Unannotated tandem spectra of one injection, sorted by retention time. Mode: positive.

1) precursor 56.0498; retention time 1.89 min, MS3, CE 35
-----
55.5828 <100>
56.0492 <99>
-----

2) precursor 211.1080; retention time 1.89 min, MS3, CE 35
-----
56.0498 <100>
56.0554 <13>
69.9130 <15>
105.9216 <19>
108.0307 <14>
142.0872 <28>
148.1856 <26>
178.2798 <61>
-----

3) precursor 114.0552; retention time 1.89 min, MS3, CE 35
-----
83.1570 <88>
108.1244 <100>
-----

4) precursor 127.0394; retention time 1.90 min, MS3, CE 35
-----
53.0388 <11>
53.9101 <3>
55.0182 <3>
58.2758 <2>
109.0285 <9>
127.0390 <100>
-----

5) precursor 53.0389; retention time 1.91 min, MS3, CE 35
-----
51.0233 <100>
53.0389 <75>
-----

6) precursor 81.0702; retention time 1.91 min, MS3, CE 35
-----
53.0390 <100>
79.0543 <77>
81.0702 <47>
-----

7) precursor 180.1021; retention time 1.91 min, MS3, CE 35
-----
57.0660 <15>
60.5114 <12>
67.3457 <13>
78.1208 <12>
133.0520 <13>
148.1801 <19>
178.2775 <31>
180.1026 <100>
-----

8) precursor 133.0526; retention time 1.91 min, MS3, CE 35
-----
81.2397 <30>
133.0526 <100>
-----

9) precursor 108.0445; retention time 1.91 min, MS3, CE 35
-----
52.2919 <100>
58.4587 <97>
85.2137 <95>
-----

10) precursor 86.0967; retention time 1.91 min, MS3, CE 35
-----
54.2130 <10>
62.2116 <9>
68.6167 <10>
69.4317 <11>
70.5024 <9>
71.2653 <10>
73.0527 <10>
76.2883 <10>
78.9990 <10>
86.0964 <100>
-----

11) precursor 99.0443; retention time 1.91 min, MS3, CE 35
-----
50.7547 <77>
53.0387 <100>
56.1845 <95>
81.4745 <86>
-----

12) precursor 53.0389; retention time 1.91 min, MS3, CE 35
-----
50.2415 <100>
51.4444 <97>
-----

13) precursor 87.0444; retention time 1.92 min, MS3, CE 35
-----
53.9301 <84>
54.2260 <83>
54.4598 <83>
57.7067 <79>
64.2979 <100>
72.9743 <79>
75.2084 <79>
76.5925 <86>
81.4966 <98>
83.7631 <81>
-----

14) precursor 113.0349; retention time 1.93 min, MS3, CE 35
-----
52.3393 <94>
63.1229 <100>
-----

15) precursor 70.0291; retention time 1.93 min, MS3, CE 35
-----
69.3721 <54>
70.0292 <100>
-----

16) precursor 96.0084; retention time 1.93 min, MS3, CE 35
-----
65.6448 <62>
67.1796 <54>
87.7958 <56>
96.0084 <100>
-----

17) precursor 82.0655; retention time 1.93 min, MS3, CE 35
-----
55.0546 <81>
82.0655 <100>
-----

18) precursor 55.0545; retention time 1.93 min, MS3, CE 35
-----
50.7291 <94>
53.2677 <100>
-----

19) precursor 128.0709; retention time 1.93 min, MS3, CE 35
-----
69.3422 <100>
-----

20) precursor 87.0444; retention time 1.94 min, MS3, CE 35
-----
74.1789 <100>
-----

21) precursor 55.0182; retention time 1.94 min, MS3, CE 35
-----
50.4239 <100>
53.1433 <81>
53.2509 <96>
-----

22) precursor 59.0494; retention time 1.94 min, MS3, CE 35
-----
50.5229 <81>
50.9015 <100>
51.0732 <77>
52.6360 <90>
52.8660 <82>
55.5470 <83>
-----

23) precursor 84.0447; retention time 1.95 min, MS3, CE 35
-----
50.9261 <15>
56.0497 <100>
84.0448 <49>
-----

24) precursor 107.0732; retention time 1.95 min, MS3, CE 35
-----
65.0388 <12>
92.0497 <100>
107.0731 <77>
-----

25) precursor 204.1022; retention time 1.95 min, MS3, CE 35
-----
92.1523 <6>
94.8023 <6>
107.0734 <25>
148.1811 <16>
178.2812 <19>
204.1020 <100>
-----

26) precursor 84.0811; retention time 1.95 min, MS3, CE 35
-----
55.0546 <7>
56.0498 <52>
67.0549 <3>
69.0581 <2>
82.0656 <6>
84.0809 <100>
-----

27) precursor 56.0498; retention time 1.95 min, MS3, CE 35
-----
52.3427 <56>
56.0498 <100>
-----

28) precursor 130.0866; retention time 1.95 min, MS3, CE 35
-----
84.0810 <100>
99.1381 <92>
-----

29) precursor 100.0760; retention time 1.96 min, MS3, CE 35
-----
52.1658 <6>
56.0498 <47>
100.0758 <100>
-----

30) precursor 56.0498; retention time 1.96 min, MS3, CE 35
-----
50.5358 <22>
56.0499 <100>
-----

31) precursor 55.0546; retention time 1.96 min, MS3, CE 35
-----
50.3476 <74>
52.4440 <97>
53.0679 <100>
53.1136 <85>
-----

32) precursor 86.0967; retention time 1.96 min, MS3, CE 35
-----
60.0429 <99>
61.2446 <100>
84.4751 <99>
86.0972 <98>
-----

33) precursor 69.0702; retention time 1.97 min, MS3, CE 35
-----
52.9467 <93>
54.5758 <87>
58.1446 <93>
61.8422 <94>
62.8782 <94>
63.2454 <92>
63.3887 <87>
63.9204 <95>
66.6117 <100>
66.9787 <85>
-----

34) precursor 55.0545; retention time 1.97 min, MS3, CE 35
-----
52.6839 <81>
52.8161 <100>
-----

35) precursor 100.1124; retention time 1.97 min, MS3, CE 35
-----
50.5026 <89>
58.0650 <100>
85.2071 <94>
-----

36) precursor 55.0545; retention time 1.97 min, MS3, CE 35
-----
51.4032 <100>
-----

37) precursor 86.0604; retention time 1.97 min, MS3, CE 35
-----
51.1980 <80>
52.2944 <80>
57.3820 <100>
58.1425 <84>
67.8904 <99>
72.5433 <83>
74.1890 <81>
74.5540 <79>
76.2852 <90>
84.4791 <84>
-----

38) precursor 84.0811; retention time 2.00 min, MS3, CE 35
-----
55.0547 <6>
56.0497 <44>
67.0543 <2>
82.0654 <9>
84.0810 <100>
-----

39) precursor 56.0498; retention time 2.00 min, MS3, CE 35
-----
50.6299 <96>
53.5490 <100>
53.6862 <94>
-----

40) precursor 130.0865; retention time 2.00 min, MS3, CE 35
-----
71.9345 <100>
-----

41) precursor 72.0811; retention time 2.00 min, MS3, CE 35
-----
72.0809 <100>
-----

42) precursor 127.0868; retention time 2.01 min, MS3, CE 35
-----
59.0496 <86>
99.0559 <100>
127.0872 <55>
-----

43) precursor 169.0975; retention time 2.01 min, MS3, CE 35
-----
59.0493 <18>
59.1803 <3>
99.0552 <45>
104.9841 <4>
112.0401 <9>
127.0868 <100>
148.1725 <5>
-----

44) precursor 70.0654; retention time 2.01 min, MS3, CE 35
-----
70.0653 <100>
-----

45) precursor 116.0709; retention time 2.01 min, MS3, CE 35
-----
75.8278 <100>
101.7723 <94>
-----

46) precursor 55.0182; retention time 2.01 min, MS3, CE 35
-----
50.9182 <70>
51.2620 <71>
52.9528 <60>
53.2275 <100>
-----

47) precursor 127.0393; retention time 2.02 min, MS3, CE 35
-----
53.0391 <8>
55.0178 <4>
66.0483 <2>
81.0332 <2>
105.9721 <2>
109.0292 <8>
110.5239 <2>
127.0390 <100>
-----

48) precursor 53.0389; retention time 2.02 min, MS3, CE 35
-----
51.0235 <100>
53.0390 <72>
-----

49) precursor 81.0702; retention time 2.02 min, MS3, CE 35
-----
53.0388 <100>
79.0548 <77>
81.0700 <63>
-----

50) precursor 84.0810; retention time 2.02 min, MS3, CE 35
-----
56.0500 <90>
57.8413 <90>
84.0819 <100>
-----

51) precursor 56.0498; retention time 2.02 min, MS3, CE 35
-----
50.3738 <100>
-----

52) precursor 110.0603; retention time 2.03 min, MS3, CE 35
-----
60.8790 <18>
110.0606 <100>
-----

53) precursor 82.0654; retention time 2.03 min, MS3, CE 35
-----
61.0496 <99>
64.6982 <100>
-----

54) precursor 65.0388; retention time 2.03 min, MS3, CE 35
-----
50.4697 <89>
52.8734 <88>
53.2273 <91>
57.5428 <100>
-----

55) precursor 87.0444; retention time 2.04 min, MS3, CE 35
-----
57.1226 <100>
59.7036 <84>
69.5400 <88>
-----

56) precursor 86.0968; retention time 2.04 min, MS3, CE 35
-----
69.0705 <15>
86.0965 <100>
-----

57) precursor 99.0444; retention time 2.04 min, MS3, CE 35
-----
63.7994 <100>
74.6962 <83>
-----

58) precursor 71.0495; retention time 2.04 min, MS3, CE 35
-----
50.3727 <80>
51.4775 <77>
51.9847 <65>
55.0637 <87>
59.0097 <71>
59.5565 <71>
62.5964 <100>
67.5594 <80>
67.7066 <79>
69.0860 <67>
-----

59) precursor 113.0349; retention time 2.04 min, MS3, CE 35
-----
70.0296 <100>
89.6004 <84>
-----

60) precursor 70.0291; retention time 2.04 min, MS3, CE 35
-----
50.1181 <30>
56.6194 <27>
57.8048 <31>
57.9901 <28>
59.8895 <28>
60.3871 <28>
60.5505 <28>
62.7946 <26>
68.4724 <28>
70.0294 <100>
-----

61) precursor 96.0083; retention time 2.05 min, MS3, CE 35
-----
67.4861 <54>
87.6972 <47>
96.0078 <100>
-----

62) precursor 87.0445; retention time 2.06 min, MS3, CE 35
-----
51.8461 <93>
52.1400 <88>
52.7477 <100>
53.8969 <80>
53.9034 <85>
61.3677 <94>
61.6557 <87>
62.5348 <87>
63.8405 <79>
64.3003 <83>
-----

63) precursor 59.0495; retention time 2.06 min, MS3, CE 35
-----
54.0578 <100>
54.4965 <87>
55.6721 <90>
59.0494 <97>
-----

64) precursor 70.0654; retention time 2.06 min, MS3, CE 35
-----
52.9246 <49>
55.2336 <60>
57.2074 <50>
59.0077 <55>
60.7529 <61>
61.9895 <51>
65.0843 <60>
66.0853 <53>
67.9682 <50>
70.0655 <100>
-----

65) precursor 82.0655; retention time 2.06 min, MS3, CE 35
-----
55.0544 <73>
56.8377 <41>
67.0422 <55>
77.2330 <40>
82.0650 <100>
-----

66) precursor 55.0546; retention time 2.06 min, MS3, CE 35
-----
51.0552 <100>
52.9670 <84>
-----

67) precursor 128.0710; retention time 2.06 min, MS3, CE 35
-----
72.5580 <73>
98.1582 <100>
-----

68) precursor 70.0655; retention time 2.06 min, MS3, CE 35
-----
51.0152 <93>
56.3335 <93>
56.4860 <79>
57.9451 <80>
57.9661 <100>
57.9727 <97>
58.9649 <85>
61.3948 <88>
62.7260 <92>
63.2974 <82>
-----

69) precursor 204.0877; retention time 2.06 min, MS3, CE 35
-----
70.0652 <100>
88.3748 <19>
135.0305 <56>
148.1813 <29>
153.0407 <27>
178.2756 <77>
204.0880 <98>
-----

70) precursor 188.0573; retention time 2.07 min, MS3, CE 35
-----
54.1722 <55>
178.2887 <61>
188.0571 <100>
-----

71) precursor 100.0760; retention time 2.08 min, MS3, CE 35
-----
55.0545 <9>
56.0497 <48>
82.0658 <9>
83.3183 <7>
100.0757 <100>
-----

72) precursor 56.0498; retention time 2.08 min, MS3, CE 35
-----
56.0500 <100>
-----

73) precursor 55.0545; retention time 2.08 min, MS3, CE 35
-----
53.1570 <99>
53.4139 <100>
-----

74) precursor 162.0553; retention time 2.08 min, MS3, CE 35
-----
84.9742 <15>
103.7480 <15>
116.0500 <43>
144.0444 <36>
148.1758 <23>
162.0555 <100>
-----

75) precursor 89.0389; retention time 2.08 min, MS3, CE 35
-----
56.1115 <4>
63.0231 <71>
89.0388 <100>
-----

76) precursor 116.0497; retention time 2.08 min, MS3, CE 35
-----
63.0231 <12>
89.0388 <100>
90.0347 <3>
116.0496 <58>
-----

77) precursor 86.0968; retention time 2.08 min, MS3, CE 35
-----
52.1592 <12>
61.5440 <13>
69.0703 <17>
86.0966 <100>
-----

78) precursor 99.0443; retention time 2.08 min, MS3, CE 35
-----
53.0378 <100>
55.5600 <95>
65.1908 <93>
69.6688 <89>
71.8905 <92>
73.7127 <91>
76.7828 <90>
89.8848 <96>
94.6208 <89>
95.4158 <99>
-----

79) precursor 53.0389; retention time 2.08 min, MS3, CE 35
-----
50.2120 <99>
50.6781 <84>
50.8212 <100>
51.1024 <96>
-----

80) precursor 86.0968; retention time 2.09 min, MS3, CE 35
-----
53.4688 <69>
63.9624 <65>
86.0971 <100>
-----

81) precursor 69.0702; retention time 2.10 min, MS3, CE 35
-----
50.6029 <79>
52.1047 <100>
55.1690 <90>
57.2079 <87>
57.7833 <83>
58.0168 <85>
58.4759 <82>
63.0195 <90>
65.1526 <80>
66.8216 <82>
-----

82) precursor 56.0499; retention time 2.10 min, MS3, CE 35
-----
50.2195 <79>
52.9548 <100>
-----

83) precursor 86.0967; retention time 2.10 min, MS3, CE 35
-----
52.7867 <100>
-----

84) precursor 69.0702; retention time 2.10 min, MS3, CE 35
-----
52.2257 <86>
53.4252 <74>
53.4583 <78>
53.8001 <72>
54.9027 <100>
56.9676 <79>
61.9557 <80>
63.4940 <82>
65.1359 <78>
-----

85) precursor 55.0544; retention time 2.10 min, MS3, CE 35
-----
50.6462 <81>
50.9690 <93>
51.1398 <90>
51.1687 <96>
52.0349 <86>
53.4917 <100>
-----

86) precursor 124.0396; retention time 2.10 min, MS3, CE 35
-----
53.0393 <5>
70.6270 <4>
78.0339 <25>
80.0496 <52>
96.0447 <10>
115.2937 <4>
124.0393 <100>
-----

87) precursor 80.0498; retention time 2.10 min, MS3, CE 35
-----
50.8178 <2>
53.0389 <16>
54.0877 <2>
80.0497 <100>
-----

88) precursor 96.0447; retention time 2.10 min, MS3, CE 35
-----
68.0498 <14>
78.0341 <21>
96.0445 <100>
-----

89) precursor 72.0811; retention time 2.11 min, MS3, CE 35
-----
55.0543 <23>
56.0499 <14>
57.0577 <23>
70.0653 <22>
72.0811 <100>
-----

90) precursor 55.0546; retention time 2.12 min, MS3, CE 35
-----
50.5365 <90>
51.8257 <91>
52.3427 <100>
52.3541 <94>
53.1443 <84>
-----

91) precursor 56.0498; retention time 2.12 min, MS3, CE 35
-----
50.1378 <73>
50.2576 <71>
56.0502 <100>
-----

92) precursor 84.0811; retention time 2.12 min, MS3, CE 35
-----
55.0547 <7>
56.0497 <47>
67.0548 <2>
69.0576 <3>
82.0654 <7>
84.0810 <100>
-----

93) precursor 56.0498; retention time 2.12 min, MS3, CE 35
-----
50.7850 <77>
51.3074 <100>
51.3247 <75>
53.6795 <90>
54.1092 <75>
-----

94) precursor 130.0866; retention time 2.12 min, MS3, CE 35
-----
50.2686 <82>
54.4308 <83>
84.0818 <100>
-----

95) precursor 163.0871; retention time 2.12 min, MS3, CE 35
-----
92.0504 <63>
148.1829 <100>
163.0878 <67>
-----

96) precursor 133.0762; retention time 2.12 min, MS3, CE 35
-----
78.0341 <55>
101.5774 <28>
133.0763 <100>
-----

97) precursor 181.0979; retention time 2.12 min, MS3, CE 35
-----
56.5297 <73>
78.7802 <69>
178.2768 <100>
-----

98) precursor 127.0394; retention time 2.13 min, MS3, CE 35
-----
53.0387 <10>
55.0183 <2>
62.3314 <2>
79.8373 <2>
81.0335 <4>
109.0289 <7>
127.0389 <100>
-----

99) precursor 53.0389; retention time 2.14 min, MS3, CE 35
-----
51.0232 <100>
53.0394 <28>
-----

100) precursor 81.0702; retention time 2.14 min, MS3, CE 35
-----
53.0387 <100>
68.1971 <19>
79.0543 <69>
81.0703 <69>
-----

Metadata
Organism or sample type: Homo sapiens
MS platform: Thermo Fusion Tribrid Orbitrap
Run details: material: feces; extract: 80% methanol with 0.1% formic acid; chromatography: Reversed phase; BEH C18 column (2.1 × 100 mm, 1.7 µm particle size; ); treatment: defined diet
Project: Global profiling for human feces
